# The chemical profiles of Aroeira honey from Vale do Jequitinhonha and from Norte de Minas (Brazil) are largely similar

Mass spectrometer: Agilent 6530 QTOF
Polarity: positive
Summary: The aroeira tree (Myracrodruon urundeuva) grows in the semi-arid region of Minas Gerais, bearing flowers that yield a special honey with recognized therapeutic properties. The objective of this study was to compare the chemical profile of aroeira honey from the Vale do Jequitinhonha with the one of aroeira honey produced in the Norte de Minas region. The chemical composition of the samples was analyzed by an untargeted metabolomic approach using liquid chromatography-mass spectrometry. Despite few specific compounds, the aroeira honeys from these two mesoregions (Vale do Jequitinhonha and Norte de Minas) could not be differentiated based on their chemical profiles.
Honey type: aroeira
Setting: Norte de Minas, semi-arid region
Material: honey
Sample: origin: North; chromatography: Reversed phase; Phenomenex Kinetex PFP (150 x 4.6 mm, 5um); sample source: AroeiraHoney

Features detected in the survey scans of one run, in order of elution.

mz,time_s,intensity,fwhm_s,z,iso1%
351.090,176,1.1e3,3,-,-
106.066,176,4.1e3,7,-,-
126.056,176,2.5e3,9,-,-
453.159,176,2.4e3,9,-,-
302.144,176,2.2e3,5,-,-
261.036,176,2.1e3,5,-,-
166.062,176,1.2e3,18,-,-
109.067,176,1.1e3,6,-,-
345.080,177,4.1e3,9,-,-
301.052,177,2.1e3,11,-,-
144.023,177,1.2e3,13,-,-
129.011,177,1.1e3,17,-,-
296.124,177,3.6e3,12,-,-
234.990,177,2.9e3,29,-,-
180.066,177,2.3e3,5,-,-
114.998,177,2.3e3,19,-,-
200.546,177,1.4e3,18,-,-
216.039,177,1.3e3,12,-,-
108.081,177,1.3e3,9,-,-
511.165,177,1.2e3,4,-,-
319.101,178,4.0e3,18,-,-
182.081,178,2.2e3,9,-,-
243.063,178,2.1e3,4,-,-
451.031,178,2.0e3,22,-,-
407.118,178,1.8e3,6,-,-
397.047,178,1.8e3,6,-,-
136.075,178,1.7e3,6,-,-
205.058,178,1.6e3,8,-,-
597.108,178,1.5e3,25,-,-
348.127,178,1.2e3,7,-,-
337.027,178,1.2e3,5,-,-
399.095,178,1.1e3,6,-,-
247.079,178,2.6e3,5,-,-
140.986,178,2.4e3,48,-,-
398.203,178,1.9e3,8,-,-
250.986,178,1.6e3,20,-,-
173.031,178,1.6e3,7,-,-
413.036,178,1.4e3,4,-,-
165.020,178,1.2e3,4,-,-
259.080,179,3.3e3,6,-,-
467.134,179,2.4e3,13,-,-
167.025,179,2.1e3,3,-,-
273.064,179,1.8e3,3,-,-
279.159,179,1.4e3,14,-,-
336.097,179,1.2e3,8,-,-
333.114,179,1.1e3,2,-,-
219.019,179,2.8e3,24,-,-
149.058,179,1.6e3,5,-,-
174.129,179,1.3e3,6,-,-
288.109,179,1.2e3,4,-,-
128.985,179,1.1e3,9,-,-
295.027,180,2.4e3,3,-,-
229.030,180,2.3e3,24,-,-
322.150,180,2.1e3,13,-,-
121.029,180,1.8e3,10,-,-
325.113,180,1.3e3,4,-,-
161.059,180,1.2e3,5,-,-
289.571,180,1.1e3,14,-,-
156.959,180,1.4e3,21,-,-
233.029,180,1.3e3,3,-,-
257.061,180,1.3e3,6,-,-
139.060,180,1.1e3,5,-,-
460.203,181,3.5e3,5,-,-
221.020,181,2.6e3,30,-,-
176.969,181,1.7e3,18,-,-
136.991,181,1.1e3,12,-,-
442.190,181,1.1e3,4,-,-
331.098,181,1.1e3,4,-,-
231.047,181,3.3e3,5,-,-
271.043,181,1.5e3,8,-,-
622.254,181,1.4e3,5,-,-
150.112,181,1.3e3,15,-,-
283.037,181,1.2e3,7,-,-
305.156,181,1.2e3,11,-,-
102.999,181,1.2e3,11,-,-
317.122,182,4.3e3,6,-,-
145.009,182,3.8e3,43,-,-
329.086,182,3.2e3,11,-,-
417.082,182,2.9e3,31,-,-
167.029,182,1.7e3,3,-,-
150.076,182,1.6e3,6,-,-
291.158,182,1.2e3,7,-,-
183.048,182,1.2e3,4,-,-
481.152,182,1.1e3,10,-,-
435.017,182,1.1e3,8,-,-
168.959,182,1.1e3,16,-,-
204.977,182,1.1e3,4,-,-
300.120,182,2.1e3,4,-,-
127.095,182,1.3e3,11,-,-
443.628,182,1.1e3,2,-,-
287.073,182,1.1e3,11,-,-
317.118,183,4.7e3,7,-,-
435.057,183,3.7e3,25,-,-
399.088,183,1.2e3,15,-,-
169.008,183,3.9e3,34,-,-
393.100,183,3.0e3,18,-,-
479.048,183,2.2e3,30,-,-
101.008,183,2.1e3,14,-,-
513.046,183,1.9e3,11,-,-
272.965,183,1.8e3,17,-,-
306.155,183,1.4e3,7,-,-
163.059,183,1.2e3,5,-,-
317.086,184,4.7e3,10,-,-
332.969,184,2.4e3,17,-,-
431.060,184,2.4e3,13,-,-
513.052,184,2.1e3,24,-,-
110.013,184,1.9e3,13,-,-
437.054,184,1.6e3,28,-,-
142.995,184,1.3e3,2,-,-
100.932,184,1.2e3,9,-,-
204.120,184,1.2e3,5,-,-
261.096,184,4.0e3,6,-,-
114.948,184,3.8e3,36,-,-
376.160,184,1.8e3,13,-,-
229.028,184,1.7e3,4,-,-
270.967,185,3.4e3,31,-,-
497.059,185,3.4e3,28,-,-
323.007,185,2.4e3,18,-,-
207.031,185,2.0e3,33,-,-
241.944,185,2.0e3,38,-,-
312.233,185,1.3e3,15,-,-
239.029,185,1.1e3,11,-,-
394.172,185,4.0e3,6,-,-
295.034,185,2.5e3,24,-,-
173.100,185,1.6e3,10,-,-
309.012,185,1.2e3,6,-,-
182.964,185,1.2e3,4,-,-
174.991,186,3.7e3,61,-,-
124.992,186,2.8e3,23,-,-
265.024,186,2.5e3,24,-,-
218.129,186,2.5e3,5,-,-
189.012,186,1.6e3,25,-,-
331.099,186,1.6e3,9,-,-
337.023,186,1.2e3,13,-,-
136.990,186,1.2e3,12,-,-
139.036,186,1.2e3,3,-,-
219.105,186,1.1e3,5,-,-
173.008,186,1.1e3,6,-,-
130.992,186,2.5e3,20,-,-
246.135,186,1.9e3,11,-,-
180.976,186,1.9e3,30,-,-
175.118,186,1.7e3,3,-,-
361.160,186,1.3e3,5,-,-
256.084,186,1.1e3,3,-,-
235.013,187,2.7e3,20,-,-
109.051,187,2.5e3,6,-,-
126.057,187,2.1e3,6,-,-
167.026,187,1.9e3,8,-,-
291.047,187,1.8e3,3,-,-
178.073,187,1.8e3,5,-,-
126.970,187,1.7e3,45,-,-
229.117,187,1.5e3,5,-,-
379.181,187,1.3e3,4,-,-
172.060,187,3.2e3,4,-,-
156.102,187,2.9e3,5,-,-
241.030,187,2.7e3,84,-,-
128.107,187,2.2e3,5,-,-
174.040,188,1.7e3,4,-,-
261.126,188,1.6e3,4,-,-
261.038,188,1.4e3,5,-,-
110.097,188,1.1e3,4,-,-
168.067,188,2.5e3,6,-,-
202.109,188,1.3e3,7,-,-
160.097,189,2.7e3,8,-,-
382.145,189,2.4e3,25,-,-
114.970,189,2.1e3,37,-,-
287.197,189,2.0e3,9,-,-
152.059,189,1.7e3,4,-,-
332.135,189,1.5e3,12,-,-
368.114,189,1.2e3,5,-,-
137.016,189,1.1e3,5,-,-
242.064,189,1.1e3,3,-,-
122.097,189,2.8e3,3,-,-
511.162,189,2.1e3,11,-,-
256.119,189,1.8e3,7,-,-
112.995,189,1.7e3,9,-,-
250.986,189,1.5e3,13,-,-
182.962,189,1.1e3,7,-,-
290.093,190,3.3e3,12,-,-
245.122,190,2.7e3,10,-,-
447.044,190,1.9e3,15,-,-
393.100,190,1.8e3,11,-,-
229.031,190,1.7e3,8,-,-
288.107,190,1.7e3,11,-,-
161.068,190,3.6e3,10,-,-
270.099,190,2.2e3,5,-,-
280.186,190,1.7e3,6,-,-
233.135,190,1.2e3,14,-,-
109.102,190,1.2e3,10,-,-
146.081,191,1.8e3,6,-,-
309.124,191,1.7e3,43,-,-
307.061,191,1.1e3,8,-,-
276.077,191,2.0e3,8,-,-
291.051,192,1.6e3,4,-,-
331.064,192,1.3e3,9,-,-
109.944,192,1.1e3,13,-,-
152.070,192,3.0e3,8,-,-
235.006,192,2.0e3,4,-,-
218.137,192,1.9e3,5,-,-
173.101,192,1.5e3,5,-,-
